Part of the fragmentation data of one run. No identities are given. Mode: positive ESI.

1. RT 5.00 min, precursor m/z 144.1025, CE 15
119.0483=11 144.1059=100

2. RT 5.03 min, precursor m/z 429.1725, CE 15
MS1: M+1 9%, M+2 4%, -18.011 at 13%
118.8784=27 126.9575=23 143.8957=27 147.1185=25 180.1023=42
183.0895=36 197.0775=27 206.1613=24 209.0644=31 217.0376=29
222.9991=30 249.9951=32 252.0884=26 253.1394=100 253.7887=24
256.8128=36 257.1099=24 289.8900=31 304.0779=26 307.0204=24
332.9867=24 350.0958=26 359.8828=26 402.3816=25 405.8519=26
408.9715=34 408.9926=28 413.1274=24

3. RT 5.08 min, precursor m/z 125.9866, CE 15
119.8064=48 123.4119=100

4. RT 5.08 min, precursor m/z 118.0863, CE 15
106.0804=100

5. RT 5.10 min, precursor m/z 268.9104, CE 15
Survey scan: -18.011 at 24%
103.1402=53 112.9228=38 120.9525=39 121.0679=75 128.0606=39
132.9063=100 139.9151=37 149.1051=46 150.9500=43 153.0687=41
155.0687=49 160.1196=37 166.0306=37 166.9330=59 167.9342=45
169.1003=51 187.0066=62 189.8640=55 190.0541=43 191.0130=37
198.0746=36 204.8483=41 206.0587=37 206.1733=67 210.8582=37
211.2360=43 235.1779=38 262.2585=39

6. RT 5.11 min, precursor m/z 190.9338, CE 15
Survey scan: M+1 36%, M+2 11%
110.9756=45 111.9688=43 118.0640=80 119.0562=52 121.0312=55
123.0915=52 134.9574=45 150.9156=100 178.2121=43

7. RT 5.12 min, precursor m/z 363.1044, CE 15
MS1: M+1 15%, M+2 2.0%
112.9920=32 130.0634=41 136.0407=38 151.0776=36 163.0402=90
170.0078=100 185.0690=54 189.9472=52 198.0367=60 201.0228=38
213.1217=33 223.1220=67 234.8695=33 238.9532=38 239.9834=52
250.9128=33 252.0329=36 256.0954=35 266.9916=40 270.0305=48
279.8384=78 282.0029=52 283.7898=43 312.8017=38 323.8984=35
334.3317=65 347.1819=36 349.9246=65

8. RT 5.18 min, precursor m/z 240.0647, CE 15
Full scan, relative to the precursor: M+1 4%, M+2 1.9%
101.9777=36 120.0184=47 122.9732=53 123.0785=100 129.0691=60
133.1044=49 133.9088=33 137.0705=62 138.0308=42 138.9010=42
139.0053=33 151.0727=42 151.9198=47 151.9248=45 152.0755=40
152.0812=88 152.9131=38 153.0694=60 157.8906=38 160.8810=42
166.0785=67 170.0710=42 195.0847=40 198.0687=49 200.0741=87
203.0205=47 220.1021=36 231.8482=60

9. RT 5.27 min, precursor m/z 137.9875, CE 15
128.9509=76 137.9879=100

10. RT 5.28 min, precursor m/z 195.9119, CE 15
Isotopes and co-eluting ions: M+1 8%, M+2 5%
104.0578=74 109.0256=74 120.9551=74 122.9290=47 135.0793=43
136.0508=40 138.9634=100 142.0716=86 150.0453=86 155.9991=36
163.9930=48 165.0707=50 177.8976=45

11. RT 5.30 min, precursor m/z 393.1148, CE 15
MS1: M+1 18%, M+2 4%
100.9642=49 103.9199=48 115.9389=52 130.0793=52 170.0603=100
178.0020=47 185.0626=85 210.9375=34 217.0849=74 218.0093=54
228.0298=39 232.9562=44 235.0623=45 238.8721=54 244.2502=36
249.9936=44 268.9127=35 277.0298=45 278.8621=65 280.1664=36
280.3192=37 284.2484=40 314.7200=36 355.0469=40 362.6713=35
386.8179=55 387.9132=38 390.7744=67

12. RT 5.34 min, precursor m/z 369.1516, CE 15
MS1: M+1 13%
119.0855=48 141.9396=70 147.1147=48 148.9901=40 159.0155=40
160.0532=98 184.9422=74 189.0535=64 191.0534=86 193.0350=84
195.0310=50 195.1308=70 199.0169=78 201.0541=64 210.0212=56
218.0019=60 237.8668=48 248.8243=54 256.9513=68 261.0329=56
282.8724=100 289.8881=42 290.8352=94 293.8284=46 297.0703=42
311.1139=54 335.8178=52 369.1513=54

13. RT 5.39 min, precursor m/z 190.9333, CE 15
104.9569=49 105.9614=53 107.0479=100 117.0938=33 119.0850=33
129.0356=31 132.0571=40 168.9250=67

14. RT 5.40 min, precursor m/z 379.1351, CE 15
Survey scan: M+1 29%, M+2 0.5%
119.8971=45 147.9460=43 160.0477=43 161.0947=43 165.0699=75
169.0945=57 170.0992=55 171.9233=86 173.8503=45 174.9072=61
186.0131=51 189.8804=43 190.0974=43 193.8289=48 215.0556=52
217.0533=48 229.8393=66 234.8694=48 254.2190=43 255.0400=98
264.8495=57 278.8334=43 278.8516=55 280.7879=45 293.1918=64
309.0067=100 323.8588=59 335.8236=41

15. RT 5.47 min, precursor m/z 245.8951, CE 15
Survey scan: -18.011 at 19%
116.9078=9 119.0181=4 128.0621=4 130.9098=13 132.9046=36
142.0638=5 145.0700=5 147.9093=7 149.9070=100 151.0384=11
159.1034=5 163.9973=4 165.0239=9 165.0690=6 165.9213=11
167.9163=44 168.9260=10 170.9247=6 172.1693=14 175.1095=7
175.7953=10 190.9348=15 198.9340=5 200.1038=6 204.8385=8
207.0965=5 209.0823=5 241.9697=7

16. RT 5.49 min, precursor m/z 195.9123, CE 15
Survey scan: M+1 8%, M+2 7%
101.9426=23 102.8862=38 104.1447=39 110.0131=39 113.9633=100
114.0800=34 116.9314=50 117.0348=29 118.0687=24 120.9540=23
126.9476=32 131.8274=27 134.8666=79 138.8882=64 138.9224=23
138.9706=41 139.9949=29 142.0586=23 142.0820=25 149.0642=25
149.8347=42 149.9065=30 150.0455=23 151.0540=29 154.0653=24
156.9621=23 174.0671=59 176.9047=36

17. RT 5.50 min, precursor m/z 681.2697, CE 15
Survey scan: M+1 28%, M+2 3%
119.0108=11 275.3148=3 361.0739=100 362.0787=16 681.2714=39

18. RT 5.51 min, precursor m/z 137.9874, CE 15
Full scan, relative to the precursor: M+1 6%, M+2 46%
100.9574=100

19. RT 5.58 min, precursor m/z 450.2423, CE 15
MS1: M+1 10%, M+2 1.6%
126.9031=11 133.1001=10 151.8953=10 173.1795=15 179.9930=13
214.9911=12 229.1074=10 248.8064=21 260.0732=31 267.0735=10
275.1056=12 275.1130=32 275.1256=37 275.1523=10 276.1592=100
277.1404=29 277.1628=12 277.1793=14 284.0985=12 365.1479=9
377.1638=14 406.1294=10 408.9647=19 416.0071=10 417.1955=10
442.6566=9 450.2415=90 450.2481=51

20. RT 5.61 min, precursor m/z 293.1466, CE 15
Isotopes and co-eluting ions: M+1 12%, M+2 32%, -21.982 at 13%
118.0663=55 118.9188=64 119.0157=50 139.0044=63 140.9155=75
147.0775=70 148.9222=36 152.0606=77 157.0342=35 159.1172=36
161.0677=41 164.9395=38 168.9200=59 171.8662=100 172.8566=48
184.9530=38 188.8642=43 196.8691=43 209.0549=39 211.0014=45
213.9240=63 216.8763=45 231.1231=57 241.1578=72 247.1281=46
249.8049=46 263.7900=41 293.1431=73

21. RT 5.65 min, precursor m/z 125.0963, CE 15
124.0891=100

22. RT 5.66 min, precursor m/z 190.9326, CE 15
107.0491=85 110.9641=88 113.9488=100 115.0531=81 116.0574=56
118.0383=62 132.9009=66 134.8944=62 154.0687=72

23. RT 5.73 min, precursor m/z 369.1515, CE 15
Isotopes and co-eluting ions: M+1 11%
102.0466=78 107.0871=56 119.0872=55 124.0085=79 147.1476=31
149.9656=58 154.1073=100 165.0915=52 166.0885=52 173.0251=39
177.0582=48 196.0784=36 196.9875=45 198.1025=37 199.0216=72
202.8993=39 204.8747=48 208.8533=36 212.0643=54 221.0518=43
229.8852=40 260.0354=37 293.1068=84 321.7816=61 343.2150=70
357.0418=49 360.2069=51 369.1554=34

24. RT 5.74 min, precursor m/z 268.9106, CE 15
104.0608=100 106.9530=42 131.0470=57 133.1028=42 137.1345=46
146.9955=46 148.9256=40 150.0756=45 150.0971=42 156.0142=42
159.0181=62 166.0810=57 167.0747=48 167.9131=46 169.0634=57
172.0597=60 185.0573=45 186.1015=40 188.0485=49 189.0973=37
191.0719=37 193.0154=66 195.0353=40 210.8811=62 211.0564=40
222.1709=42 224.9727=54 237.0802=40

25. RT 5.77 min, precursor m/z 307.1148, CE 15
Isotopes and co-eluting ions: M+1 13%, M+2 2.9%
101.9187=6 107.0843=12 108.0858=6 131.8812=13 134.1121=6
147.0459=6 149.0781=7 149.0943=5 153.0621=5 178.9027=8
192.8692=14 202.0845=6 206.8734=7 209.8741=100 210.8781=33
214.1024=10 227.8853=34 234.0801=6 245.8955=10 246.9727=6
250.8979=54 251.9006=11 263.1452=6 267.1384=7 268.9061=5
273.1010=6 281.1528=8 294.0958=10

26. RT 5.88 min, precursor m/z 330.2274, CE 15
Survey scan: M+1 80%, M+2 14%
109.1033=63 111.0779=40 121.1004=47 128.0635=100 129.0698=88
130.0782=53 141.9128=50 144.1005=55 147.1167=70 152.9883=37
163.0869=57 165.0713=43 168.0911=37 169.1026=38 171.0812=53
173.0969=37 174.0699=37 203.0841=51 213.1616=49 225.0789=40
229.8908=60 232.8326=40 238.0550=45 243.0365=57 248.9141=50
249.8316=45 265.9073=53 313.2146=49

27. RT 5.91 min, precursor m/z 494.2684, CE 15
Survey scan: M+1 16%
114.9303=4 132.9855=4 148.9956=5 175.0329=3 177.0586=4
182.0836=3 192.9979=5 194.1176=3 281.1065=5 291.1060=3
295.0437=5 300.1033=4 312.8704=7 317.1372=3 319.2186=4
321.1705=8 329.1715=5 358.0127=4 367.1207=5 371.1217=4
373.1179=4 378.7321=5 392.7901=6 394.9485=5 410.1686=6
436.8478=4 453.1663=4 494.2704=100

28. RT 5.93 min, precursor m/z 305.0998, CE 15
106.0638=33 121.0767=29 138.0925=39 143.0053=24 147.0912=23
156.9745=24 180.1028=75 180.9221=36 181.0987=31 189.0934=30
201.1275=35 206.0996=31 206.8603=28 207.0807=58 207.8767=55
207.8857=28 208.8784=28 209.8737=45 210.8762=31 216.0855=26
223.0054=29 223.0546=40 227.1107=28 227.8863=100 228.8894=24
232.1287=34 246.0775=62 246.0834=49

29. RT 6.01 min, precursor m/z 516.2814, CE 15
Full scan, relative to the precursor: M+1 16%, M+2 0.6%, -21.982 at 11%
133.0875=32 144.0809=32 149.1373=31 161.9780=32 169.0186=43
171.0418=31 179.0358=40 179.1441=38 185.0517=31 189.0656=30
195.0715=55 213.8744=31 243.0778=33 282.1094=65 297.2356=31
302.0067=31 313.2067=35 323.1940=33 339.1503=37 339.1749=32
349.0091=46 381.0327=34 436.0249=29 457.2151=39 475.2930=31
483.7734=32 486.6522=34 516.2852=100

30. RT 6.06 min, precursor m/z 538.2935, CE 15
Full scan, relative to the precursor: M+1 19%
113.1329=21 149.1337=24 157.0655=26 161.0959=21 187.1103=25
203.1466=32 207.0702=20 218.0486=25 225.1573=23 225.1673=22
228.0503=21 238.0339=27 238.1333=24 272.0661=23 302.6889=21
311.0999=24 311.1987=22 329.2114=23 338.0440=25 347.2194=38
362.1682=23 414.0295=29 437.1773=23 441.1647=21 478.1356=25
494.5913=50 510.9272=23 538.2947=100

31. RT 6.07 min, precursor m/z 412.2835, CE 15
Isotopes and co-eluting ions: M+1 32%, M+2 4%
119.0838=47 135.1178=45 142.0775=38 145.0637=33 148.0056=42
152.9544=30 153.0234=70 160.1241=31 163.0401=37 185.1339=38
200.1025=33 203.1670=36 204.0276=38 207.1145=30 235.1335=29
237.1432=48 237.1492=100 239.2189=42 241.1918=34 242.9998=41
249.0578=30 251.1809=44 253.0922=38 304.7879=35 345.4243=34
352.0988=52 355.1497=71 410.2171=43

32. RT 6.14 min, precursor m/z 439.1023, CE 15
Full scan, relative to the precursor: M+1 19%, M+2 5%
105.0345=83 105.0716=32 107.0510=33 129.0717=49 133.1028=45
139.9514=38 140.0651=43 147.9820=100 159.0705=34 162.0893=37
168.0814=37 219.0804=40 224.0709=61 249.0764=54 253.0768=34
258.0369=37 265.1398=37 266.1341=34 287.1312=33 301.0693=34
330.1422=33 331.9501=51 343.2308=41 346.0427=45 359.1147=49
366.1094=35 407.1002=34 412.7675=35

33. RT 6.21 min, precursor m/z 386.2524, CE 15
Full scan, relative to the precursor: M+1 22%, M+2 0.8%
105.0697=48 108.0944=86 124.1119=38 157.0615=53 173.9635=42
175.1240=40 181.0518=40 185.1358=90 185.9768=40 188.1526=49
191.0723=38 209.0688=42 213.0874=45 227.1367=40 231.1751=100
238.0986=48 239.1843=51 251.1285=36 255.0074=51 260.0930=36
266.0811=66 271.1206=38 273.8847=37 298.3266=37 327.1709=67
334.1986=55 340.1895=40 344.1197=59

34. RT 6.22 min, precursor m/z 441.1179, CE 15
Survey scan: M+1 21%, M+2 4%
121.0648=100 121.1020=75 126.9702=41 129.0679=46 141.0197=55
142.9408=48 157.1008=61 161.0961=69 173.0952=46 190.0736=61
205.0997=48 227.0523=46 231.1715=39 233.0974=52 237.7660=57
238.0623=44 242.1008=53 246.1582=48 248.1297=97 249.1447=52
264.1814=44 265.1412=56 267.1544=79 272.0487=43 289.1418=53
295.1447=38 406.2791=53 411.4428=39

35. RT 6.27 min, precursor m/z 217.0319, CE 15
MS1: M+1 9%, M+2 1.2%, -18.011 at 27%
103.0534=30 105.0724=68 115.0549=30 116.0655=46 118.9204=100
119.0514=43 121.0677=33 121.1003=56 129.0690=73 130.0752=79
131.0848=59 134.9395=29 144.0952=30 145.0660=70 145.1476=41
146.0688=32 147.0778=63 154.0664=30 159.1139=40 161.0945=44
163.1249=33 168.0585=36 176.0914=35 178.0605=56 178.0768=33
200.0573=35 202.0767=100 205.0871=41

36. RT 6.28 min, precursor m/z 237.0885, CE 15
107.0848=41 118.9256=100 120.0897=88 120.9936=76 121.1000=63
124.0892=69 135.0816=84 136.8929=53 139.0039=61 139.0543=80
145.1018=47 149.9048=96 150.9043=57 152.9902=43 155.0033=49
165.0693=67 167.0848=63 169.1053=53 177.0701=49 183.0467=61
183.0604=59 184.0410=71 188.0481=51 191.1449=43 193.1037=71
199.9955=76 210.0938=43 221.0931=90

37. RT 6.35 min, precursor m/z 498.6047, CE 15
139.0103=18 159.1194=11 185.1254=13 197.1313=12 198.0119=16
213.0907=12 229.0611=13 246.1123=15 265.0381=12 298.1411=12
305.1443=17 307.0867=13 322.1399=12 323.0763=13 323.2213=25
323.2511=12 324.1223=15 325.1785=20 325.1992=100 352.0598=21
358.0081=11 419.0787=15 435.1594=12 438.1125=12 454.2044=17
456.1585=24 458.2287=11 487.1388=13

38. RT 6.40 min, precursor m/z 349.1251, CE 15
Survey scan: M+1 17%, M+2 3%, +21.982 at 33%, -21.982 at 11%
107.0848=69 116.0619=51 119.0827=66 121.0630=53 133.0684=61
161.0213=56 161.0963=58 165.0690=100 167.0375=41 170.0714=53
175.0779=78 186.0210=42 191.1031=58 197.0823=46 199.9955=57
200.0801=45 211.1914=44 215.0969=93 220.0590=100 235.1107=44
237.1224=56 246.1303=49 250.8654=41 272.8874=58 296.8970=69
306.9377=54 307.1465=46 335.2585=54

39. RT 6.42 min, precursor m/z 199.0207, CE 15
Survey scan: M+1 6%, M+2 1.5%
115.9637=45 117.0662=55 128.0624=66 129.0652=89 131.0828=44
131.0881=32 141.0703=66 144.0721=51 145.0924=74 160.0891=62
168.0800=30 169.9282=45 173.0611=47 173.0940=85 183.1030=64
183.1148=43 184.1606=66 188.9837=45 197.1981=100

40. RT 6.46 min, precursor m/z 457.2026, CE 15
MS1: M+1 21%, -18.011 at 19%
123.1166=10 163.1170=14 183.0290=13 193.0349=10 198.0900=18
232.0851=16 237.0959=13 249.1642=10 265.0701=10 265.1506=11
269.1889=11 278.1476=10 279.0165=12 280.1914=12 281.1505=13
281.1720=100 282.1792=12 283.0810=10 283.1245=11 283.1416=10
283.2220=14 284.1301=16 295.0696=10 304.9648=11 335.1091=14
350.6524=13 437.6689=18 457.2042=46

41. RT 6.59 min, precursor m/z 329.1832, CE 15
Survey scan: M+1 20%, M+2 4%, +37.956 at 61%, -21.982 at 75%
105.0679=67 105.0724=58 115.0034=64 116.0644=52 120.0878=44
129.0704=64 147.1120=44 152.1742=57 158.0762=64 170.1036=57
173.1303=49 187.0424=71 187.0925=46 203.0298=51 209.8730=100
226.1168=87 227.8853=69 231.0733=57 241.1317=69 243.1798=56
245.8882=52 249.0807=52 255.1097=75 268.1798=89 277.3135=84
287.8425=48 297.1234=48 300.1178=44

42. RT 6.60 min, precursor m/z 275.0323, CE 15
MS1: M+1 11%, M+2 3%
105.0715=78 110.9738=44 116.0568=38 121.0316=25 121.0671=29
123.1192=31 124.0258=32 124.1191=37 143.0876=25 144.0934=32
148.0732=29 161.0584=34 168.9772=33 169.0974=39 173.1321=51
178.0738=28 185.0947=100 195.0645=35 195.0729=54 197.0117=40
201.0418=67 201.0486=51 231.1096=41 235.1476=26 238.1702=27
240.1034=45 256.0994=27 267.0486=29

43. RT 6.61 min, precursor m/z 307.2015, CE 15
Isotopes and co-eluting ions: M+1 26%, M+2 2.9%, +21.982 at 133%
110.0584=13 116.0586=9 122.0595=13 122.0948=12 123.0458=13
134.1056=8 137.0488=9 140.9864=8 149.1319=10 161.0439=10
162.9793=13 176.0484=12 183.0921=12 192.8741=10 207.8750=10
209.8740=100 210.8799=29 223.1004=29 224.9548=10 227.8863=30
235.0999=16 247.2404=12 248.9064=9 250.8964=22 253.1133=10
257.0824=10 264.0748=14 297.6732=17

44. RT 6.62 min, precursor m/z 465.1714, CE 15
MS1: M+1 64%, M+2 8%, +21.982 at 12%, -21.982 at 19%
108.0950=40 126.9716=42 133.0993=38 135.0801=45 135.1156=50
141.0714=34 143.0849=45 149.0949=54 167.0883=40 175.1124=71
183.1174=66 185.1316=62 193.1179=38 209.1320=35 216.1046=42
221.1265=37 235.1468=45 243.1357=38 254.9841=37 259.0114=47
264.2098=44 267.0129=45 273.1160=52 273.1475=40 293.1716=61
304.9542=36 307.2411=65 335.2373=100

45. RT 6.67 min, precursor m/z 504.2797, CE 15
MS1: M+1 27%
329.1718=100 330.1761=22 330.2036=3 331.1919=4 345.1383=3
371.1736=3 504.2747=4

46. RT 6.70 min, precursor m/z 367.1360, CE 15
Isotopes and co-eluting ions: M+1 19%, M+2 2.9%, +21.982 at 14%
104.9991=70 105.0025=47 112.1106=58 122.0298=47 122.0586=46
122.0751=88 132.9994=100 135.0809=78 137.0981=53 138.1131=54
141.0238=49 145.0620=58 171.0648=44 172.9732=68 180.1048=47
181.1580=85 191.1450=56 195.1540=56 200.1162=58 202.0522=59
214.9897=51 216.1015=64 224.0421=69 247.9868=80 276.0538=71
333.2156=58 351.2525=86 357.2825=54

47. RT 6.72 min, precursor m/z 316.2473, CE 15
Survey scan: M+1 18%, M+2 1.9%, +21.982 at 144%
108.0346=24 123.9708=16 124.8939=23 133.0666=17 135.9806=16
137.1316=24 143.0738=29 143.0841=22 151.0447=17 151.1887=16
162.8210=19 168.0773=30 177.0912=18 227.1503=18 232.0852=29
237.1451=18 246.1174=18 248.1934=30 248.7845=17 255.1763=20
256.9030=40 257.1766=46 260.0660=17 264.8740=16 275.1163=27
300.1221=16 305.3354=18 316.2492=100

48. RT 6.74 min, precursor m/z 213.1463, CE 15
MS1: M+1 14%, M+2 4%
101.0083=54 105.0696=100 105.9615=31 115.0546=63 116.0575=33
119.0830=37 128.0602=28 131.0855=43 133.1014=76 152.0662=35
154.0091=61 155.0850=30 159.1407=26 169.0975=50 172.1183=37
173.1365=37 175.1531=56 187.1517=30 196.0377=55 201.0430=28
209.0868=28

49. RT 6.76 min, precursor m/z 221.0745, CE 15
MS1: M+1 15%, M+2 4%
103.0540=24 106.0733=24 109.0539=29 136.0253=35 143.0738=41
149.0728=33 149.0938=63 156.9550=35 165.0689=28 166.0853=30
177.0504=79 177.0673=32 178.0746=24 179.0872=100 181.0923=25
208.1027=52 221.0744=29

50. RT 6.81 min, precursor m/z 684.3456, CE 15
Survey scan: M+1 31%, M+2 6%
110.1071=32 130.9971=39 149.0293=33 170.0108=32 185.1062=52
210.9603=56 230.0417=45 251.9154=29 304.2746=52 314.9820=60
316.1667=32 322.0091=43 337.1418=66 350.1413=29 358.8918=30
359.9836=32 387.1403=36 408.9405=51 411.1370=43 414.3098=100
440.3094=40 508.2549=48 508.3741=56 559.0856=38 612.3487=45
614.5963=59 641.2623=36 666.4163=32

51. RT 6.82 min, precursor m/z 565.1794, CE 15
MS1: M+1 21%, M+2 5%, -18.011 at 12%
103.0414=21 149.0233=23 157.1002=24 172.9758=23 174.0612=22
177.9922=26 181.0162=30 185.1355=28 191.0602=21 192.0637=23
199.1447=42 203.1102=27 248.0178=23 275.1729=31 306.1489=45
349.1685=25 368.0815=23 371.2160=23 373.2527=27 374.2731=22
388.2492=27 391.2644=39 393.1536=27 431.2351=38 495.2766=21
513.2875=100 523.9291=23 527.0622=37

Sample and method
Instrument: Waters SYNAPT G2-S
